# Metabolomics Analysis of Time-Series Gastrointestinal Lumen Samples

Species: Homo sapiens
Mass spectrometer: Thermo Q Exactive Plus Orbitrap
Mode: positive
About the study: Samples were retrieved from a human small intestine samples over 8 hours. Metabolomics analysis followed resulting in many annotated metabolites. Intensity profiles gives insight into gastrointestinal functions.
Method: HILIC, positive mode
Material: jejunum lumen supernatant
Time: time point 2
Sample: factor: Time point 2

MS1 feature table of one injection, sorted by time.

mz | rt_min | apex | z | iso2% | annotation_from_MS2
100.0758 | 0.04 | 9.5e6 | - | - |
83.0605 | 0.04 | 5.3e6 | - | - |
118.0653 | 0.04 | 2.8e6 | - | - |
74.0965 | 0.04 | 2.8e6 | - | - |
74.0965 | 0.06 | 3.1e6 | - | - |
158.0272 | 0.09 | 7.5e6 | - | - |
83.0604 | 0.10 | 5.5e6 | - | - |
83.0605 | 0.11 | 5.6e6 | - | - |
74.0965 | 0.11 | 3.2e6 | - | - |
74.0965 | 0.16 | 2.9e6 | - | - |
74.0965 | 0.23 | 2.8e6 | - | - |
74.0966 | 0.26 | 2.7e6 | - | - |
83.0605 | 0.27 | 5.4e6 | - | - |
83.0604 | 0.31 | 5.7e6 | - | - |
100.0758 | 0.31 | 9.9e6 | 1 | - |
83.0605 | 0.32 | 5.1e6 | - | - |
74.0965 | 0.36 | 2.7e6 | - | - |
74.0965 | 0.37 | 2.5e6 | - | - |
74.0965 | 0.38 | 2.6e6 | - | - |
74.0965 | 0.40 | 2.4e6 | - | - |
88.0758 | 0.43 | 3.3e6 | - | - |
74.0965 | 0.43 | 2.5e6 | - | - |
83.0605 | 0.44 | 5.3e6 | - | - |
74.0965 | 0.44 | 2.5e6 | - | - |
83.0605 | 0.45 | 5.7e6 | - | - |
74.0965 | 0.49 | 2.5e6 | - | - |
88.0758 | 0.49 | 3.2e6 | - | - |
83.0605 | 0.51 | 5.6e6 | - | - |
74.0965 | 0.51 | 2.7e6 | - | - |
141.0006 | 0.54 | 2.6e6 | - | - |
83.0605 | 0.55 | 5.6e6 | - | - |
74.0965 | 0.55 | 2.4e6 | - | - |
88.0759 | 0.58 | 2.8e6 | - | - |
83.0605 | 0.63 | 5.7e6 | - | - |
88.0758 | 0.63 | 3.2e6 | - | - |
88.0758 | 0.66 | 3.1e6 | - | - |
74.0965 | 0.69 | 2.5e6 | - | - |
88.0758 | 0.69 | 3.3e6 | - | - |
83.0604 | 0.71 | 5.6e6 | - | - |
74.0965 | 0.71 | 2.4e6 | - | - |
83.0605 | 0.72 | 5.2e6 | - | - |
74.0965 | 0.74 | 2.4e6 | - | - |
83.0605 | 0.78 | 5.7e6 | - | - |
74.0965 | 0.79 | 2.4e6 | - | - |
83.0605 | 0.81 | 5.5e6 | - | - |
88.0758 | 0.81 | 3.0e6 | - | - |
88.0758 | 0.84 | 3.1e6 | - | - |
118.0654 | 0.90 | 2.5e6 | - | - |
88.0758 | 0.91 | 3.3e6 | - | - |
74.0965 | 0.91 | 2.4e6 | - | - |
83.0605 | 0.92 | 5.5e6 | - | - |
663.4550 | 0.94 | 1.2e7 | 1 | 10 |
708.5126 | 0.94 | 8.6e6 | 1 | 13 |
680.4813 | 0.94 | 7.6e6 | 1 | 13 |
610.1853 | 0.94 | 2.9e6 | 1 | 36 |
536.1663 | 0.95 | 1.1e7 | 1 | 33 |
83.0605 | 0.98 | 5.3e6 | - | - |
88.0758 | 1.00 | 3.1e6 | - | - |
118.0653 | 1.01 | 2.7e6 | - | - |
306.3009 | 1.02 | 2.4e6 | 1 | - | C17H40NO3+
338.3424 | 1.04 | 4.2e7 | 1 | 3 |
675.6774 | 1.04 | 3.9e6 | 1 | 12 | C44H87N2O2+
226.1806 | 1.04 | 4.4e7 | 1 | - | C13H24NO2+
247.2273 | 1.04 | 2.1e7 | 1 | - | C14H31O3+
228.1963 | 1.04 | 1.8e7 | 1 | 1 |
431.3851 | 1.04 | 1.3e7 | 1 | 3 |
264.2539 | 1.04 | 1.2e7 | 1 | - | C14H34NO3+
244.1913 | 1.04 | 1.2e7 | 1 | - | C13H26NO3+
208.1701 | 1.04 | 5.9e6 | 1 | - | C13H22NO+
209.1541 | 1.04 | 4.5e6 | 1 | - | C13H21O2+
158.1543 | 1.05 | 1.8e7 | 1 | - |
252.0872 | 1.05 | 9.6e6 | 1 | - | Cirsiumaldehyde, C12H10O5 [M+NH4]+
235.0606 | 1.05 | 6.1e6 | 1 | - |
308.2802 | 1.06 | 9.7e6 | 1 | - | C16H38NO4+
291.2536 | 1.06 | 4.7e6 | 1 | - | C16H35O4+
354.3373 | 1.06 | 3.1e6 | 1 | - | C22H44NO2+
88.0759 | 1.07 | 3.2e6 | - | - |
83.0605 | 1.08 | 5.1e6 | - | - |
228.1963 | 1.13 | 1.8e7 | 1 | 1 | C13H26NO2+
273.2542 | 1.13 | 4.9e6 | 1 | 2 | C15H33N2O2+
118.0654 | 1.14 | 2.4e6 | - | - |
214.1802 | 1.15 | 5.4e6 | 1 | - |
88.0758 | 1.15 | 3.0e6 | - | - |
74.0965 | 1.16 | 2.4e6 | - | - |
200.1648 | 1.17 | 3.2e6 | 1 | - | C11H22NO2+
118.0653 | 1.18 | 2.9e6 | - | - |
251.1858 | 1.19 | 3.7e6 | 1 | - |
341.2805 | 1.21 | 1.7e7 | 1 | 2 | CUDA (internal standard), C19H36N2O3 [M+H]+
135.1018 | 1.21 | 4.4e6 | 1 | 3 |
172.1335 | 1.23 | 5.6e6 | 1 | - | C9H18NO2+
80.0496 | 1.26 | 9.4e6 | - | - |
195.0881 | 1.27 | 1.9e7 | 1 | - |
204.1446 | 1.28 | 6.7e6 | 1 | - |
193.1439 | 1.28 | 2.7e6 | 1 | 3 | C9H21O4+
118.0654 | 1.28 | 2.6e6 | - | - |
83.0605 | 1.29 | 5.4e6 | - | - |
216.1961 | 1.30 | 5.1e6 | 1 | - |
117.1024 | 1.32 | 5.5e6 | 1 | - |
88.0758 | 1.32 | 4.3e6 | - | - |
272.2226 | 1.34 | 6.7e6 | 1 | - | C15H30NO3+
254.2120 | 1.34 | 2.6e6 | 1 | - |
141.0006 | 1.36 | 2.8e6 | 1 | - |
258.2070 | 1.37 | 2.6e6 | 1 | - | C14H28NO3+
259.0719 | 1.38 | 9.2e6 | 1 | 1 | C13H11N2O4+
88.0758 | 1.40 | 3.1e6 | - | - |
244.1912 | 1.41 | 1.1e8 | 1 | 1 | C13H26NO3+
226.1806 | 1.41 | 7.0e7 | 1 | 1 |
289.2492 | 1.41 | 3.1e7 | 1 | 1 | C15H33N2O3+
266.1733 | 1.41 | 7.2e6 | 1 | - |
109.0286 | 1.44 | 4.1e6 | 1 | - | C6H5O2+
246.1341 | 1.44 | 3.7e6 | 1 | - |
201.0761 | 1.44 | 3.2e6 | 1 | - |
218.1027 | 1.44 | 2.7e6 | 1 | - |
114.0916 | 1.44 | 2.5e7 | 1 | - |
230.1756 | 1.47 | 1.9e7 | 1 | - | C12H24NO3+
212.1651 | 1.47 | 1.5e7 | 1 | 1 |
275.2335 | 1.47 | 8.7e6 | 1 | 1 | C14H31N2O3+
252.1576 | 1.47 | 2.5e6 | 1 | - |
118.0653 | 1.49 | 2.9e6 | - | - |
216.1597 | 1.50 | 1.4e7 | 1 | - |
261.2179 | 1.50 | 8.8e6 | 1 | - | C13H29N2O3+
124.0761 | 1.50 | 4.4e6 | 1 | - |
238.1419 | 1.50 | 2.5e6 | - | - |
198.1493 | 1.51 | 1.6e7 | 1 | - |
202.1441 | 1.51 | 3.7e6 | - | - |
453.3695 | 1.51 | 3.6e6 | 1 | - | C26H49N2O4+
247.2021 | 1.51 | 2.8e6 | - | - | C12H27N2O3+
184.1336 | 1.52 | 5.4e6 | - | - | C10H18NO2+
88.0758 | 1.53 | 3.0e6 | - | - |
170.1178 | 1.54 | 2.3e7 | 1 | - | C9H16NO2+
233.1864 | 1.54 | 1.3e7 | 1 | - |
188.1285 | 1.54 | 1.3e7 | 1 | - |
97.0478 | 1.54 | 9.0e6 | 1 | - |
210.1105 | 1.54 | 4.4e6 | - | - |
124.0759 | 1.54 | 4.3e6 | - | - |
142.1229 | 1.54 | 2.9e6 | - | - |
110.0602 | 1.54 | 2.7e6 | 1 | - |
141.0006 | 1.54 | 2.6e6 | - | - |
83.0605 | 1.55 | 6.4e6 | - | - |
169.0611 | 1.56 | 7.8e7 | 1 | - | C7H9N2O3+
214.1184 | 1.56 | 3.7e7 | 1 | - |
152.0345 | 1.56 | 3.5e7 | 1 | - | C7H6NO3+
186.0877 | 1.56 | 2.7e7 | 1 | - |
109.0286 | 1.56 | 5.8e6 | 1 | - | C6H5O2+
191.0430 | 1.56 | 5.0e6 | 1 | - |
88.0758 | 1.59 | 3.2e6 | - | - |
100.0758 | 1.61 | 1.6e8 | 1 | - |
199.1445 | 1.61 | 2.8e6 | 1 | - |
141.0006 | 1.62 | 2.8e6 | 1 | - |
168.0771 | 1.63 | 3.7e6 | 1 | - |
101.0796 | 1.64 | 2.8e6 | - | - |
118.0653 | 1.64 | 2.8e6 | - | - |
195.1231 | 1.65 | 5.0e7 | 1 | 1 |
240.1810 | 1.65 | 3.5e6 | 1 | - |
88.0758 | 1.65 | 3.0e6 | - | - |
212.1498 | 1.66 | 5.1e6 | 1 | - |
88.0759 | 1.68 | 3.1e6 | - | - |
239.1494 | 1.70 | 8.2e6 | 1 | 1 | C10H23O6+
256.1760 | 1.70 | 5.2e6 | 1 | - | C10H22O6 [M+NH4]+
151.0968 | 1.71 | 1.1e7 | - | - |
110.0603 | 1.71 | 1.0e7 | 1 | - |
151.0968 | 1.72 | 1.9e7 | 1 | 1 |
168.1234 | 1.72 | 7.6e6 | 1 | - |
196.1550 | 1.72 | 4.3e6 | 1 | - |
88.0759 | 1.77 | 3.1e6 | - | - |
118.0653 | 1.78 | 2.7e6 | - | - |
181.0724 | 1.79 | 1.0e7 | 1 | - |
123.0555 | 1.79 | 9.2e6 | 1 | - |
122.0966 | 1.80 | 1.0e7 | - | - | C8H12N+
83.0605 | 1.80 | 5.9e6 | - | - |
110.0603 | 1.85 | 1.0e7 | 1 | - |
118.0653 | 1.87 | 2.9e6 | - | - |
88.0759 | 1.88 | 3.0e6 | - | - |
88.0759 | 1.94 | 3.2e6 | - | - |
83.0605 | 1.95 | 5.6e6 | - | - |
122.0967 | 1.97 | 9.7e6 | - | - | C8H12N+
185.1289 | 1.97 | 6.5e6 | 1 | - | C9H17N2O2+
88.0759 | 1.98 | 3.1e6 | - | - |
118.0653 | 1.99 | 2.9e6 | - | - |
227.1759 | 2.06 | 2.9e7 | 1 | - | C12H23N2O2+
118.0653 | 2.07 | 3.0e6 | - | - |
88.0759 | 2.08 | 3.2e6 | - | - |
214.2532 | 2.10 | 4.4e6 | 1 | - |
83.0605 | 2.13 | 5.6e6 | - | - |
118.0654 | 2.13 | 2.9e6 | - | - |
118.0653 | 2.18 | 2.7e6 | - | - |
122.0967 | 2.19 | 9.7e6 | - | - | C8H12N+
118.0654 | 2.19 | 2.9e6 | - | - |
122.0967 | 2.23 | 1.0e7 | 1 | - | C8H12N+
83.0605 | 2.23 | 5.7e6 | - | - |
88.0759 | 2.23 | 3.1e6 | - | - |
153.0662 | 2.26 | 2.7e6 | 1 | - | C7H9N2O2+
83.0605 | 2.28 | 5.5e6 | - | - |
88.0759 | 2.28 | 3.0e6 | - | - |
118.0654 | 2.28 | 2.8e6 | - | - |
338.3425 | 2.29 | 2.4e6 | 1 | 3 |
122.0967 | 2.30 | 1.5e7 | 1 | - |
118.0654 | 2.32 | 2.8e6 | - | - |
83.0605 | 2.38 | 5.7e6 | - | - |
88.0759 | 2.39 | 3.2e6 | - | - |
118.0654 | 2.43 | 2.9e6 | - | - |
83.0605 | 2.46 | 5.6e6 | - | - |
141.0007 | 2.46 | 2.7e6 | - | - |
88.0759 | 2.52 | 2.9e6 | - | - |
118.0654 | 2.52 | 2.9e6 | - | - |
100.0759 | 2.56 | 1.0e7 | - | - |
83.0605 | 2.56 | 5.5e6 | - | - |
118.0653 | 2.56 | 2.8e6 | - | - |
141.0007 | 2.56 | 2.5e6 | - | - |
88.0759 | 2.58 | 3.2e6 | - | - |
356.3531 | 2.62 | 3.9e6 | 1 | 2 |
118.0654 | 2.63 | 3.1e6 | - | - |
118.0654 | 2.65 | 2.9e6 | - | - |
96.0446 | 2.65 | 2.8e6 | - | - |
100.0759 | 2.67 | 1.0e7 | - | - |
130.1593 | 2.68 | 1.3e7 | 1 | - |
118.0653 | 2.68 | 2.7e6 | - | - |
330.3373 | 2.69 | 6.3e6 | 1 | 3 | C20H44NO2+
96.0446 | 2.69 | 5.5e6 | 1 | - |
118.0653 | 2.72 | 2.9e6 | - | - |
88.0759 | 2.75 | 3.2e6 | - | - |
141.0007 | 2.77 | 2.6e6 | - | - |
83.0605 | 2.80 | 5.6e6 | - | - |
302.3061 | 2.80 | 3.2e6 | 1 | 2 |
83.0605 | 2.84 | 5.7e6 | - | - |
118.0655 | 2.85 | 2.5e6 | - | - |
83.0605 | 2.86 | 5.6e6 | - | - |
88.0759 | 2.86 | 3.2e6 | - | - |
118.0653 | 2.88 | 2.9e6 | - | - |
61.0399 | 2.89 | 4.9e6 | - | - |
83.0605 | 2.89 | 5.6e6 | - | - |
61.0399 | 2.90 | 1.8e7 | - | - |
88.0759 | 2.90 | 3.1e6 | - | - |
61.0399 | 2.92 | 5.8e7 | 1 | - |
61.0400 | 2.93 | 7.2e7 | 1 | - |
118.0654 | 2.93 | 2.8e6 | - | - |
83.0605 | 2.94 | 5.7e6 | - | - |
61.0399 | 2.95 | 6.7e7 | 1 | - |
274.2747 | 2.96 | 3.0e6 | 1 | - |
88.0759 | 2.97 | 3.2e6 | - | - |
122.0967 | 3.01 | 9.1e6 | - | - | C8H12N+
83.0605 | 3.02 | 5.6e6 | - | - |
88.0759 | 3.03 | 3.1e6 | - | - |
141.0007 | 3.03 | 2.5e6 | - | - |
61.0399 | 3.05 | 3.7e6 | - | - |
61.0399 | 3.06 | 3.0e6 | - | - |
118.0653 | 3.07 | 3.0e6 | - | - |
88.0759 | 3.08 | 3.2e6 | - | - |
83.0605 | 3.10 | 5.9e6 | - | - |
118.0653 | 3.12 | 2.8e6 | - | - |
83.0605 | 3.14 | 5.7e6 | - | - |
118.0654 | 3.15 | 2.8e6 | - | - |
118.0654 | 3.16 | 2.8e6 | - | - |
88.0759 | 3.17 | 3.1e6 | - | - |
100.0759 | 3.18 | 9.8e6 | - | - |
141.0007 | 3.19 | 2.7e6 | - | - |
118.0654 | 3.20 | 2.7e6 | - | - |
100.0759 | 3.21 | 1.0e7 | 1 | - |
122.0967 | 3.21 | 9.3e6 | - | - | C8H12N+
88.0759 | 3.21 | 3.2e6 | - | - |
118.0653 | 3.21 | 2.9e6 | - | - |
431.3941 | 3.22 | 2.9e6 | 1 | 4 |
88.0759 | 3.27 | 3.1e6 | - | - |
150.1430 | 3.30 | 3.9e7 | - | - |
122.0967 | 3.30 | 9.7e6 | - | - |
83.0605 | 3.31 | 5.7e6 | - | - |
150.1430 | 3.32 | 4.4e7 | 1 | - |
118.0654 | 3.35 | 2.9e6 | - | - |
88.0759 | 3.36 | 3.1e6 | - | - |
122.0967 | 3.39 | 1.1e7 | - | - | C8H12N+
100.0759 | 3.39 | 1.0e7 | - | - |
88.0759 | 3.41 | 3.2e6 | - | - |
403.3619 | 3.43 | 2.6e6 | 1 | 4 |
118.0653 | 3.44 | 2.9e6 | - | - |
83.0605 | 3.45 | 6.1e6 | - | - |
88.0759 | 3.45 | 3.1e6 | - | - |
83.0605 | 3.48 | 6.7e6 | 1 | - |
88.0759 | 3.49 | 3.1e6 | - | - |
122.0967 | 3.51 | 9.5e6 | - | - | C8H12N+
118.0654 | 3.52 | 2.8e6 | - | - |
88.0759 | 3.55 | 3.2e6 | - | - |
141.0007 | 3.56 | 2.7e6 | 1 | - |
118.0655 | 3.57 | 2.7e6 | - | - |
118.0654 | 3.65 | 2.8e6 | - | - |
100.0759 | 3.67 | 9.9e6 | - | - |
118.0654 | 3.67 | 2.8e6 | - | - |
88.0759 | 3.67 | 3.2e6 | - | - |
375.3306 | 3.67 | 2.9e6 | 1 | 4 |
83.0605 | 3.68 | 5.4e6 | - | - |
118.0654 | 3.69 | 2.7e6 | - | - |
141.0007 | 3.70 | 2.6e6 | - | - |
122.0967 | 3.73 | 9.1e6 | 1 | - | C8H12N+
83.0605 | 3.73 | 5.1e6 | - | - |
118.0654 | 3.79 | 2.7e6 | - | - |
102.1280 | 3.79 | 6.8e6 | - | - | C6H16N+
141.0007 | 3.80 | 2.6e6 | - | - |
118.0654 | 3.82 | 2.8e6 | - | - |
88.0759 | 3.84 | 3.2e6 | - | - |
118.0653 | 3.89 | 3.0e6 | - | - |
100.0759 | 3.90 | 1.0e7 | 1 | - |
122.0967 | 3.90 | 8.9e6 | - | - | C8H12N+
83.0605 | 3.94 | 5.2e6 | 1 | - |
118.0655 | 3.94 | 2.4e6 | - | - |
83.0605 | 3.95 | 5.1e6 | - | - |
88.0759 | 3.97 | 3.2e6 | - | - |
141.0007 | 3.97 | 2.7e6 | 1 | - |
118.0653 | 3.99 | 2.9e6 | - | - |
83.0605 | 4.05 | 5.3e6 | - | - |
118.0654 | 4.07 | 2.9e6 | - | - |
118.0654 | 4.12 | 2.8e6 | - | - |
83.0605 | 4.13 | 5.3e6 | - | - |
88.0759 | 4.13 | 3.2e6 | - | - |
118.0654 | 4.15 | 2.7e6 | - | - |
118.0655 | 4.18 | 2.7e6 | - | - |
118.0655 | 4.21 | 2.7e6 | - | - |
88.0759 | 4.22 | 3.0e6 | - | - |
118.0654 | 4.22 | 2.9e6 | - | - |
100.0760 | 4.24 | 9.4e6 | - | - |
83.0606 | 4.25 | 5.1e6 | - | - |
118.0654 | 4.27 | 2.9e6 | - | - |
83.0605 | 4.29 | 5.7e6 | - | - |
118.0654 | 4.30 | 2.8e6 | - | - |
83.0605 | 4.32 | 5.7e6 | - | - |
118.0654 | 4.34 | 2.9e6 | - | - |
83.0605 | 4.35 | 5.7e6 | - | - |
122.0967 | 4.36 | 9.4e6 | - | - | C8H12N+
83.0605 | 4.37 | 5.8e6 | - | - |
88.0759 | 4.38 | 3.1e6 | - | - |
122.0967 | 4.38 | 9.4e6 | - | - | C8H12N+
141.0007 | 4.42 | 2.8e6 | - | - |
118.0654 | 4.43 | 3.0e6 | - | - |
122.0967 | 4.48 | 1.0e7 | - | - | C8H12N+
100.0759 | 4.48 | 9.7e6 | - | - |
118.0654 | 4.48 | 2.8e6 | - | - |
88.0759 | 4.51 | 3.3e6 | - | - |
118.0654 | 4.51 | 2.8e6 | - | - |
118.0654 | 4.55 | 3.0e6 | - | - |
100.0759 | 4.59 | 9.6e6 | 1 | - |
118.0654 | 4.63 | 2.9e6 | - | - |
118.0654 | 4.66 | 2.9e6 | - | - |
69.0449 | 4.67 | 9.1e6 | - | - |
122.0967 | 4.69 | 1.2e7 | 1 | - | C8H12N+
69.0449 | 4.70 | 2.1e7 | 1 | - |
94.0652 | 4.74 | 1.4e7 | 1 | - | C6H8N+
83.0605 | 4.74 | 6.8e6 | - | - |
291.2365 | 4.76 | 7.7e6 | 1 | 2 |
94.0653 | 4.78 | 8.5e7 | 1 | - | C6H8N+
118.0654 | 4.78 | 3.1e6 | - | - |
88.0759 | 4.78 | 3.2e6 | - | - |
136.0621 | 4.79 | 2.4e6 | - | - | C5H6N5+
94.0653 | 4.80 | 9.1e7 | 1 | - | C6H8N+
94.0653 | 4.80 | 8.2e7 | 1 | - | C6H8N+
141.0007 | 4.80 | 2.8e6 | - | - |
122.0967 | 4.81 | 1.0e7 | 1 | - | C8H12N+
286.2748 | 4.83 | 1.3e7 | 1 | 1 |
136.0621 | 4.83 | 8.3e6 | 1 | - | C5H6N5+
83.0605 | 4.83 | 6.9e6 | - | - |
88.0759 | 4.83 | 3.3e6 | - | - |
74.0966 | 4.83 | 1.6e7 | 1 | - |
268.2642 | 4.83 | 2.9e6 | 1 | - | C17H34NO+
122.0967 | 4.87 | 8.9e6 | - | - | C8H12N+
74.0966 | 4.89 | 2.6e6 | - | - |
100.0759 | 4.90 | 9.3e6 | - | - |
286.2748 | 4.90 | 5.2e6 | 1 | 2 |
118.0654 | 4.90 | 3.0e6 | - | - |
122.0967 | 4.93 | 8.7e6 | - | - | C8H12N+
100.0759 | 4.96 | 9.1e6 | - | - |
118.0654 | 4.96 | 3.3e6 | - | - |
88.0759 | 4.99 | 3.2e6 | - | - |
334.1504 | 5.00 | 2.5e6 | 1 | 3 |
88.0759 | 5.02 | 3.2e6 | - | - |
122.0967 | 5.04 | 7.5e6 | 1 | - |
102.1280 | 5.04 | 2.7e6 | - | - | C6H16N+
118.0653 | 5.05 | 3.2e6 | - | - |
83.0605 | 5.06 | 7.1e6 | 1 | - |
117.0850 | 5.07 | 8.1e6 | - | - |
83.0605 | 5.08 | 7.5e6 | 1 | - |
122.0967 | 5.08 | 7.2e6 | - | - | C8H12N+
114.0665 | 5.10 | 5.8e7 | 1 | - |
230.1446 | 5.11 | 9.1e6 | 1 | - |
117.0852 | 5.11 | 2.0e8 | 1 | - |
233.1633 | 5.11 | 1.9e7 | 1 | - |
139.0673 | 5.11 | 3.0e6 | 1 | - |
100.0759 | 5.14 | 9.3e6 | - | - |
102.1280 | 5.17 | 2.9e6 | - | - | C6H16N+
141.0007 | 5.17 | 3.0e6 | - | - |
83.0605 | 5.18 | 7.1e6 | - | - |
118.0655 | 5.19 | 2.5e6 | - | - |
118.0653 | 5.21 | 3.2e6 | - | - |
158.0274 | 5.24 | 8.4e6 | - | - |
141.0007 | 5.24 | 3.0e6 | - | - |
132.1022 | 5.25 | 1.4e7 | 1 | - | C6H14NO2+
115.0756 | 5.25 | 4.6e6 | 1 | - | C6H11O2+
118.0654 | 5.26 | 3.1e6 | - | - |
132.1022 | 5.27 | 7.0e6 | - | - | C6H14NO2+
88.0759 | 5.28 | 3.2e6 | - | - |
392.2553 | 5.30 | 4.3e6 | 1 | 3 |
141.0007 | 5.30 | 2.9e6 | - | - |
122.0967 | 5.32 | 5.6e6 | - | - | C8H12N+
113.1637 | 5.35 | 8.5e7 | 1 | - |
